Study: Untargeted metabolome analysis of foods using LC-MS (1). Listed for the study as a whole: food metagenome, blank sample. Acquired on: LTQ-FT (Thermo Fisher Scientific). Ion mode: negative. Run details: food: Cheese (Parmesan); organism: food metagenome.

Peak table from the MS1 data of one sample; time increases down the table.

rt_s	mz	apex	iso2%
699	399.862	3.6e4	-
699	519.774	3.5e4	-
699	461.815	3.2e4	-
699	520.718	2.9e4	-
699	766.752	2.8e4	-
699	593.706	2.6e4	-
699	591.709	2.4e4	-
699	753.604	2.3e4	-
699	649.667	2.3e4	-
699	651.664	2.0e4	-
699	515.779	1.9e4	-
699	533.750	1.7e4	-
699	463.812	1.5e4	-
699	750.994	1.5e4	-
699	752.564	1.4e4	-
699	515.496	1.3e4	-
699	963.544	1.3e4	-
701	562.076	6.6e4	-
701	519.215	6.1e4	-
701	516.976	5.5e4	-
701	789.197	5.0e4	-
701	673.226	4.9e4	-
701	552.437	4.7e4	-
701	575.735	4.6e4	-
701	675.755	4.5e4	-
701	341.904	4.4e4	-
701	518.840	4.0e4	-
701	394.602	3.7e4	-
701	403.856	3.2e4	-
701	483.724	3.1e4	-
701	502.218	3.0e4	-
701	424.955	3.0e4	-
701	768.748	2.9e4	-
701	482.104	2.9e4	-
701	460.367	2.8e4	-
701	519.590	2.5e4	-
701	826.707	2.4e4	-
701	561.637	2.4e4	-
701	481.781	2.3e4	-
701	535.747	2.2e4	-
701	450.507	2.2e4	-
701	824.711	2.0e4	-
701	517.348	2.0e4	-
701	706.796	1.8e4	-
701	828.704	1.8e4	-
701	368.297	1.8e4	-
701	559.889	1.7e4	-
701	613.852	1.6e4	-
701	957.135	1.6e4	-
701	633.929	1.5e4	-
701	448.262	1.5e4	-
701	448.542	1.4e4	-
701	575.971	1.4e4	-
701	517.596	1.3e4	-
701	747.872	1.3e4	-
701	563.396	1.2e4	-
701	450.225	1.1e4	-
703	552.419	5.3e4	-
703	650.834	5.0e4	-
703	343.901	4.5e4	-
703	283.945	4.2e4	-
703	708.793	4.2e4	-
703	394.587	3.9e4	-
703	615.797	3.2e4	-
703	518.466	3.1e4	-
703	560.762	2.9e4	-
703	710.790	2.8e4	-
703	1348.938	2.8e4	-
703	648.837	2.7e4	-
703	840.151	2.5e4	-
703	594.873	2.4e4	-
703	726.764	2.3e4	-
703	724.767	2.0e4	-
703	666.807	2.0e4	-
703	628.852	1.8e4	-
703	749.429	1.5e4	-
703	565.610	1.3e4	-
705	592.876	4.5e4	-
705	590.879	3.6e4	-
705	841.851	3.5e4	-
705	652.831	3.3e4	-
705	974.910	2.6e4	-
705	781.896	2.6e4	-
705	321.918	2.3e4	-
705	899.812	2.2e4	-
705	785.889	2.0e4	-
705	843.848	1.9e4	-
705	839.855	1.9e4	-
705	536.915	1.8e4	-
705	668.804	1.6e4	-
705	1032.868	1.6e4	-
705	727.931	1.2e4	-
705	522.229	1.2e4	-
705	527.077	1.1e4	-
707	534.918	5.1e4	-
707	1381.006	3.4e4	-
707	783.893	3.4e4	-
707	916.952	3.0e4	-
707	319.922	2.8e4	-
707	146.046	2.6e4	-
707	914.955	2.5e4	-
707	701.955	2.5e4	-
707	204.005	2.3e4	-
707	761.911	1.9e4	-
707	739.911	1.5e4	-
707	799.866	1.4e4	-
707	842.119	1.4e4	-
707	510.939	1.2e4	-
707	548.895	1.2e4	-
707	627.091	1.1e4	-
707	568.897	1.1e4	-
709	643.997	4.7e4	-
709	665.978	4.6e4	-
709	395.022	4.5e4	-
709	532.921	4.2e4	-
709	454.977	4.1e4	-
709	667.975	3.6e4	-
709	645.994	3.3e4	-
709	723.937	3.2e4	-
709	856.996	3.1e4	-
709	225.986	3.0e4	-
709	835.014	2.6e4	-
709	623.995	2.1e4	-
709	703.952	2.1e4	-
709	451.122	2.1e4	-
709	968.072	2.0e4	-
709	858.993	2.0e4	-
709	813.031	1.9e4	-
709	1026.030	1.5e4	-
709	1048.013	1.5e4	-
709	681.953	1.2e4	-
711	417.003	6.4e4	38
711	697.114	6.2e4	-
711	452.980	5.4e4	-
711	719.096	5.2e4	-
711	741.078	4.7e4	-
711	777.055	4.0e4	-
711	550.062	3.6e4	-
711	675.133	3.5e4	-
711	613.831	3.3e4	-
711	285.942	3.0e4	-
711	799.037	2.9e4	-
711	613.842	1.7e4	-
711	815.029	1.5e4	-
711	888.131	1.4e4	-
711	580.031	1.4e4	-
711	659.971	1.4e4	-
711	779.051	1.3e4	-
711	837.011	1.3e4	-
713	564.056	6.6e4	37
713	528.080	6.5e4	-
713	373.040	5.4e4	-
713	430.998	3.6e4	-
713	755.073	3.6e4	40
713	484.116	3.2e4	-
713	261.963	3.0e4	-
713	622.015	3.0e4	-
713	375.037	2.4e4	-
713	321.919	2.4e4	-
713	733.091	2.3e4	-
713	204.004	2.2e4	-
713	624.012	2.1e4	-
713	397.018	2.1e4	-
713	542.075	2.1e4	-
713	946.091	1.6e4	-
713	866.150	1.6e4	-
713	602.012	1.5e4	-
713	461.107	1.2e4	-
713	771.046	1.1e4	-
715	432.995	2.0e4	-
715	263.960	1.7e4	-
717	227.983	1.3e4	-
722	267.146	1.8e4	-
729	247.094	1.7e4	-
731	256.059	2.4e4	-
731	374.044	1.6e4	-
733	256.130	4.5e4	-
733	314.089	4.5e4	29
733	226.083	4.2e4	-
733	334.125	1.7e4	-
733	430.006	1.4e4	-
733	489.962	1.4e4	-
733	432.003	1.2e4	-
736	496.239	2.9e4	-
736	450.951	2.6e4	-
736	554.197	2.0e4	-
736	448.954	1.9e4	-
736	452.948	1.6e4	-
736	612.156	1.4e4	-
736	508.910	1.3e4	-
738	390.995	3.0e4	-
738	392.992	2.6e4	-
738	386.154	1.2e4	-
739	265.094	5.8e4	-
739	333.037	4.7e4	74
739	631.104	3.3e4	86
739	277.075	2.8e4	-
739	755.294	2.4e4	41
739	813.253	2.2e4	-
739	611.119	2.1e4	-
739	609.122	1.6e4	-
739	552.411	1.5e4	-
739	553.161	1.4e4	-
739	691.059	1.3e4	-
739	635.098	1.3e4	-
739	424.934	1.3e4	-
741	573.145	6.5e4	55
741	435.246	4.8e4	-
741	690.515	2.7e4	-
741	613.792	2.7e4	-
741	551.163	2.6e4	-
741	444.210	2.5e4	-
741	552.417	1.9e4	-
741	182.093	1.6e4	-
741	394.585	1.6e4	-
741	946.408	1.5e4	-
741	182.094	1.5e4	-
741	754.275	1.5e4	-
741	995.404	1.4e4	-
741	847.073	1.4e4	-
741	518.840	1.4e4	-
741	733.312	1.3e4	-
741	920.682	1.3e4	-
741	460.350	1.2e4	-
741	815.250	1.2e4	-
741	689.062	1.2e4	-
741	745.310	1.1e4	-
743	715.264	5.5e4	-
743	697.336	5.0e4	-
743	706.300	5.0e4	-
743	582.109	3.5e4	-
743	764.258	3.2e4	35
743	613.801	2.7e4	-
743	955.373	2.7e4	-
743	789.172	2.1e4	-
743	552.425	2.1e4	-
743	964.337	2.0e4	-
743	409.209	1.9e4	-
743	505.203	1.7e4	-
743	424.943	1.7e4	-
743	822.217	1.7e4	-
743	1013.332	1.7e4	-
743	514.167	1.6e4	-
743	394.590	1.5e4	-
743	1004.367	1.3e4	-
743	742.276	1.2e4	-
743	492.185	1.2e4	-
745	533.114	3.8e4	33
745	724.228	3.5e4	-
745	773.222	2.4e4	-
745	584.106	2.2e4	-
745	690.496	2.1e4	-
745	613.778	2.0e4	-
745	642.065	1.7e4	-
745	789.135	1.7e4	-
745	640.067	1.6e4	-
745	447.173	1.2e4	-
745	831.181	1.2e4	-
747	284.042	5.2e4	36
747	256.059	2.4e4	-
747	458.189	1.7e4	46
747	627.322	1.4e4	-
747	591.073	1.4e4	-
747	685.280	1.2e4	-
747	593.070	1.1e4	-
749	342.000	1.9e4	-
749	343.998	1.5e4	-
749	401.956	1.3e4	-
751	436.208	3.4e4	35
751	459.139	2.9e4	32
751	494.167	2.9e4	54
751	269.055	2.1e4	-
751	552.125	1.5e4	103
751	612.080	1.3e4	-
751	399.959	1.2e4	-
756	395.205	3.9e4	-
756	453.164	1.1e4	-
761	297.070	2.1e4	-
761	275.088	1.7e4	-
765	628.342	2.2e4	-
768	666.310	1.2e4	-
773	643.257	1.2e4	-
775	256.130	5.5e4	-
775	469.278	4.3e4	-
775	284.136	3.9e4	-
775	320.113	1.9e4	-
775	342.095	1.4e4	-
775	378.072	1.4e4	-
775	372.048	1.1e4	-
777	690.520	2.5e4	-
777	613.797	2.4e4	-
777	618.180	2.3e4	-
777	314.089	2.2e4	-
777	789.163	2.0e4	-
777	620.178	1.8e4	-
777	552.419	1.7e4	-
777	1011.440	1.6e4	-
777	424.939	1.2e4	-
777	394.587	1.2e4	-
777	920.689	1.1e4	-
779	645.149	6.2e4	28
779	643.152	5.5e4	-
779	953.481	4.0e4	-
779	843.105	4.0e4	-
779	502.263	3.7e4	-
779	562.957	3.2e4	-
779	560.221	3.2e4	-
779	397.019	3.1e4	-
779	964.838	2.9e4	-
779	614.746	2.9e4	-
779	612.650	2.8e4	-
779	566.246	2.7e4	-
779	517.719	2.7e4	-
779	562.076	2.7e4	-
779	962.254	2.5e4	-
779	677.031	2.4e4	-
779	516.974	2.4e4	-
779	565.209	2.3e4	-
779	519.215	2.3e4	-
779	560.323	2.3e4	-
779	549.217	2.2e4	-
779	1120.621	2.2e4	-
779	456.975	2.2e4	-
779	341.058	2.2e4	-
779	1124.128	2.2e4	-
779	747.092	2.1e4	-
779	703.108	2.1e4	-
779	775.363	2.1e4	-
779	959.683	2.0e4	-
779	292.107	2.0e4	-
779	361.043	1.9e4	-
779	613.811	1.9e4	-
779	675.757	1.8e4	-
779	1122.371	1.8e4	-
779	610.568	1.8e4	-
779	690.538	1.8e4	-
779	463.216	1.8e4	-
779	673.224	1.7e4	-
779	454.182	1.7e4	-
779	1127.656	1.7e4	-
779	846.084	1.6e4	-
779	847.080	1.6e4	-
779	513.240	1.6e4	-
779	701.111	1.5e4	-
779	613.696	1.5e4	-
779	485.198	1.4e4	-
779	839.166	1.4e4	-
779	518.840	1.3e4	-
779	1125.889	1.3e4	-
779	845.088	1.2e4	-
779	479.850	1.2e4	-
779	561.637	1.2e4	-
779	217.083	1.2e4	-
779	518.466	1.2e4	-
779	615.800	1.1e4	-
779	424.950	1.1e4	-
781	346.162	4.7e4	-
781	317.079	4.2e4	-
781	339.061	4.0e4	-
781	563.212	2.9e4	-
781	690.505	2.8e4	-
781	319.076	2.8e4	-
781	399.016	2.6e4	-
781	491.229	2.4e4	-
781	748.649	2.1e4	-
781	552.407	1.8e4	-
781	454.978	1.8e4	-
781	394.581	1.5e4	-
781	424.932	1.4e4	-
781	318.167	1.4e4	-
781	414.199	1.3e4	-
781	308.162	1.2e4	-
781	1348.939	1.2e4	-
781	394.579	1.2e4	-
781	445.183	1.2e4	-
781	458.972	1.2e4	-
781	920.666	1.2e4	-
781	482.104	1.2e4	-
781	363.040	1.1e4	-
781	674.488	1.1e4	-
782	613.785	2.6e4	-
782	789.146	2.1e4	-
782	490.110	1.8e4	-
782	620.271	1.7e4	-
782	492.107	1.4e4	-
784	459.138	3.9e4	33
784	441.128	2.4e4	42
784	501.268	1.4e4	-
784	822.373	1.2e4	-
787	355.126	1.4e4	-
787	301.936	1.4e4	-
787	314.101	1.3e4	-
787	303.933	1.2e4	-
791	278.124	4.5e4	-
791	245.114	1.5e4	-
793	216.088	3.2e4	-
795	731.272	4.3e4	-
795	753.254	1.2e4	-
798	373.209	1.8e4	-
799	245.114	5.6e4	-
